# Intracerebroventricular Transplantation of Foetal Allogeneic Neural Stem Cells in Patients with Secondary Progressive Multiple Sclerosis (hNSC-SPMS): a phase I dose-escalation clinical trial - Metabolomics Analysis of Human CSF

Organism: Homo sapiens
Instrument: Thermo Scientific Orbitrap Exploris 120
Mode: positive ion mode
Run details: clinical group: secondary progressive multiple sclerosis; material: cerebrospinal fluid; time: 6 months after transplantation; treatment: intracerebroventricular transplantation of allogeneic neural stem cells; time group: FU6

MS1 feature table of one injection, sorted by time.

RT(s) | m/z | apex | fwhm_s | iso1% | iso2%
157 | 229.141 | 6.4e4 | 13 | - | -
158 | 649.450 | 2.4e5 | 2 | 27 | -
158 | 89.507 | 1.8e5 | 5 | - | -
158 | 521.118 | 1.2e5 | 2 | 34 | -
158 | 110.522 | 6.0e4 | 2 | - | -
158 | 109.522 | 4.3e4 | 2 | - | -
158 | 355.070 | 7.3e5 | 2 | 26 | 20
158 | 711.128 | 4.5e5 | 1 | 60 | 40
158 | 373.081 | 2.5e5 | 1 | 23 | 24
158 | 600.469 | 2.4e5 | 2 | 37 | -
158 | 657.112 | 2.0e5 | 1 | - | -
158 | 614.148 | 2.0e5 | 1 | - | -
158 | 615.145 | 1.8e5 | 2 | 28 | -
158 | 651.104 | 1.2e5 | 2 | 60 | -
158 | 577.106 | 9.5e4 | 2 | - | -
158 | 706.173 | 9.0e4 | 1 | - | -
158 | 572.151 | 7.8e4 | 2 | 52 | 45
158 | 174.128 | 1.4e5 | 12 | - | -
158 | 170.096 | 9.7e4 | 12 | - | -
158 | 645.094 | 5.8e4 | 1 | - | -
158 | 605.424 | 4.7e5 | 2 | 32 | -
158 | 783.167 | 4.0e5 | 2 | 63 | 50
158 | 423.308 | 2.1e5 | 1 | - | -
158 | 171.149 | 7.2e4 | 11 | - | -
158 | 378.322 | 4.5e4 | 1 | - | -
159 | 727.275 | 6.4e5 | 1 | 33 | -
159 | 700.314 | 5.2e5 | 1 | 42 | -
159 | 637.109 | 4.5e5 | 1 | 45 | 35
159 | 713.107 | 3.2e5 | 1 | 71 | 46
159 | 554.176 | 1.6e5 | 4 | 53 | -
159 | 795.263 | 1.5e5 | 1 | - | -
159 | 632.154 | 1.5e5 | 1 | - | -
159 | 863.250 | 1.4e5 | 1 | - | -
159 | 778.212 | 8.1e4 | 2 | - | -
159 | 931.236 | 7.3e4 | 1 | - | -
159 | 779.212 | 6.8e4 | 1 | 58 | -
159 | 701.138 | 5.3e4 | 2 | 56 | -
159 | 594.158 | 5.1e4 | 2 | - | -
159 | 597.117 | 4.1e4 | 2 | - | -
159 | 556.442 | 4.2e5 | 2 | 31 | -
159 | 682.364 | 2.4e5 | 1 | 46 | -
159 | 656.227 | 1.3e5 | 2 | 38 | 31
159 | 158.096 | 1.1e5 | 12 | - | -
159 | 927.250 | 8.5e4 | 3 | - | -
159 | 593.158 | 7.5e4 | 2 | - | -
159 | 611.169 | 7.5e4 | 2 | 49 | -
159 | 655.132 | 4.4e4 | 2 | - | -
159 | 121.966 | 7.3e5 | 12 | - | -
159 | 649.124 | 1.7e5 | 2 | 42 | 38
159 | 519.378 | 6.6e4 | 2 | - | -
159 | 629.099 | 6.0e4 | 3 | - | -
159 | 399.214 | 4.3e4 | 1 | - | -
160 | 69.045 | 1.3e5 | 13 | - | -
160 | 348.287 | 5.1e4 | 3 | - | -
160 | 512.416 | 5.5e5 | 2 | 27 | 6
160 | 613.148 | 4.1e5 | 2 | - | -
160 | 651.104 | 3.2e5 | 1 | 55 | 43
160 | 657.112 | 2.9e5 | 1 | 51 | 36
160 | 658.206 | 2.4e5 | 2 | 52 | 34
160 | 479.229 | 5.4e4 | 1 | - | -
160 | 518.375 | 3.1e5 | 2 | - | -
160 | 340.357 | 1.5e5 | 4 | 24 | -
160 | 468.390 | 5.6e5 | 2 | 28 | -
160 | 430.322 | 4.4e5 | 2 | - | -
160 | 931.204 | 3.1e5 | 6 | - | -
160 | 932.206 | 3.0e5 | 3 | 79 | 50
160 | 430.389 | 2.3e5 | 4 | 24 | -
160 | 767.136 | 1.7e5 | 2 | 63 | 44
160 | 624.848 | 7.6e4 | 4 | - | -
160 | 435.203 | 7.4e4 | 1 | - | -
160 | 567.892 | 6.8e4 | 11 | 35 | -
160 | 926.249 | 6.5e4 | 3 | - | -
160 | 363.311 | 5.5e4 | 2 | - | -
160 | 928.248 | 5.2e4 | 3 | 64 | -
160 | 112.112 | 4.7e4 | 9 | - | -
160 | 880.827 | 4.5e4 | 10 | - | -
161 | 80.050 | 6.6e5 | 12 | 5 | 10
161 | 548.301 | 4.2e5 | 1 | 29 | 8
161 | 919.152 | 2.9e5 | 4 | - | -
161 | 912.198 | 2.7e5 | 2 | 88 | 68
161 | 605.424 | 2.2e5 | 1 | 39 | -
161 | 576.332 | 2.1e5 | 1 | 29 | -
161 | 380.337 | 2.0e5 | 2 | 28 | -
161 | 600.469 | 1.6e5 | 1 | - | -
161 | 762.181 | 1.2e5 | 3 | 74 | 68
161 | 745.154 | 1.1e5 | 4 | 61 | 48
161 | 124.087 | 5.9e5 | 1 | - | -
161 | 713.107 | 5.0e5 | 2 | 56 | 47
161 | 427.303 | 4.2e5 | 1 | 25 | -
161 | 83.060 | 4.0e5 | 1 | - | -
161 | 424.363 | 3.1e5 | 2 | 26 | -
161 | 531.274 | 2.5e5 | 1 | 39 | -
161 | 708.152 | 1.6e5 | 1 | - | -
161 | 125.071 | 9.0e4 | 2 | - | -
161 | 569.231 | 8.4e4 | 1 | - | -
161 | 100.076 | 7.5e4 | 9 | - | -
161 | 710.149 | 5.9e4 | 2 | - | -
161 | 391.176 | 5.2e4 | 1 | - | -
161 | 690.141 | 1.8e5 | 1 | 54 | 47
161 | 655.104 | 1.5e5 | 1 | 45 | 27
161 | 540.124 | 1.2e5 | 1 | - | -
161 | 789.118 | 5.2e4 | 4 | - | -
161 | 561.398 | 4.4e5 | 1 | 27 | -
161 | 835.124 | 3.1e5 | 3 | 71 | 49
161 | 355.153 | 2.2e5 | 2 | - | -
161 | 621.078 | 2.2e5 | 3 | 47 | 37
161 | 920.151 | 1.6e5 | 4 | 45 | 25
161 | 785.066 | 1.5e5 | 1 | 55 | -
161 | 695.097 | 1.3e5 | 2 | 56 | -
161 | 691.314 | 1.2e5 | 1 | - | -
161 | 717.079 | 1.1e5 | 1 | - | -
161 | 213.142 | 8.0e4 | 9 | - | -
161 | 173.941 | 7.2e4 | 1 | - | -
161 | 159.967 | 5.7e4 | 3 | - | -
161 | 935.164 | 5.4e4 | 2 | 85 | 82
161 | 556.156 | 4.6e4 | 2 | - | -
161 | 790.119 | 4.3e4 | 3 | 68 | -
161 | 719.077 | 4.2e4 | 1 | - | -
162 | 313.114 | 7.2e5 | 2 | - | -
162 | 336.130 | 7.2e5 | 2 | - | -
162 | 341.266 | 6.4e5 | 3 | 20 | -
162 | 427.246 | 4.6e5 | 1 | 26 | -
162 | 135.003 | 4.4e5 | 2 | - | -
162 | 917.153 | 4.1e5 | 4 | 84 | -
162 | 281.051 | 3.2e5 | 2 | - | -
162 | 322.078 | 2.7e5 | 2 | - | -
162 | 773.074 | 2.6e5 | 1 | 55 | 43
162 | 561.111 | 2.5e5 | 1 | 40 | 26
162 | 118.086 | 2.3e5 | 14 | - | -
162 | 316.092 | 2.0e5 | 2 | - | -
162 | 171.943 | 1.8e5 | 1 | - | -
162 | 317.090 | 1.8e5 | 1 | - | -
162 | 314.113 | 1.4e5 | 2 | - | -
162 | 300.061 | 1.4e5 | 2 | - | -
162 | 338.127 | 1.1e5 | 1 | - | -
162 | 337.129 | 1.1e5 | 2 | - | -
162 | 115.073 | 8.1e4 | 1 | - | -
162 | 264.090 | 7.5e4 | 2 | - | -
162 | 80.948 | 6.9e4 | 2 | - | -
162 | 335.096 | 6.6e4 | 2 | - | -
162 | 423.140 | 6.5e4 | 2 | - | -
162 | 282.051 | 5.4e4 | 2 | - | -
162 | 323.077 | 5.4e4 | 2 | - | -
162 | 857.106 | 5.4e4 | 3 | - | -
162 | 338.109 | 5.2e4 | 2 | - | -
162 | 491.128 | 4.7e4 | 2 | - | -
162 | 768.117 | 4.6e4 | 1 | - | -
162 | 587.465 | 4.2e4 | 5 | - | -
162 | 812.617 | 4.2e4 | 14 | 62 | -
162 | 132.987 | 4.0e4 | 2 | - | -
162 | 517.371 | 5.1e5 | 1 | - | -
162 | 392.314 | 2.2e5 | 2 | 24 | -
162 | 397.293 | 1.1e5 | 1 | 29 | -
162 | 228.196 | 9.4e4 | 2 | - | -
162 | 499.129 | 1.7e5 | 1 | 37 | -
162 | 360.363 | 9.9e4 | 6 | 27 | -
162 | 513.420 | 4.1e4 | 1 | - | -
163 | 570.171 | 3.9e5 | 1 | 43 | 35
163 | 355.070 | 3.1e5 | 2 | - | -
163 | 83.060 | 2.9e5 | 2 | - | -
163 | 474.348 | 1.8e5 | 1 | - | -
163 | 635.148 | 1.5e5 | 6 | 41 | -
163 | 521.118 | 1.5e5 | 1 | - | -
163 | 723.144 | 8.5e4 | 1 | 46 | -
163 | 523.098 | 6.8e4 | 2 | - | -
163 | 304.300 | 6.7e4 | 10 | - | -
163 | 490.870 | 5.0e4 | 10 | - | -
163 | 505.087 | 1.9e5 | 2 | 36 | 23
163 | 468.390 | 1.8e5 | 1 | - | -
163 | 877.160 | 4.1e4 | 7 | 75 | -
163 | 325.142 | 7.3e4 | 2 | - | -
163 | 639.125 | 5.3e4 | 3 | - | -
163 | 311.256 | 4.1e4 | 5 | - | -
163 | 403.127 | 2.2e5 | 1 | - | -
163 | 373.098 | 1.9e5 | 2 | - | -
163 | 424.363 | 1.3e5 | 2 | - | -
163 | 420.154 | 9.2e4 | 1 | - | -
163 | 717.079 | 6.2e4 | 1 | - | -
163 | 786.067 | 5.7e4 | 1 | - | -
164 | 763.084 | 6.6e5 | 1 | 63 | 38
164 | 655.104 | 1.9e5 | 1 | 55 | 36
164 | 690.141 | 1.3e5 | 2 | 53 | -
164 | 697.094 | 5.5e4 | 3 | 48 | -
164 | 787.064 | 5.3e4 | 1 | - | -
164 | 767.080 | 5.0e4 | 1 | - | -
164 | 380.337 | 1.7e5 | 1 | - | -
164 | 597.202 | 8.8e4 | 2 | - | -
164 | 103.955 | 4.1e5 | 4 | - | -
164 | 431.280 | 4.3e4 | 2 | - | -
164 | 336.311 | 1.8e5 | 1 | 18 | -
164 | 397.293 | 1.5e5 | 1 | 16 | -
164 | 111.092 | 1.0e5 | 4 | - | -
164 | 399.179 | 9.5e4 | 2 | - | -
164 | 501.087 | 9.0e4 | 5 | - | -
164 | 467.205 | 8.0e4 | 2 | - | -
164 | 141.102 | 6.6e4 | 11 | - | -
164 | 161.082 | 4.4e4 | 2 | - | -
165 | 319.284 | 1.2e5 | 1 | - | -
165 | 495.291 | 1.1e5 | 1 | - | -
165 | 387.311 | 9.5e4 | 1 | - | -
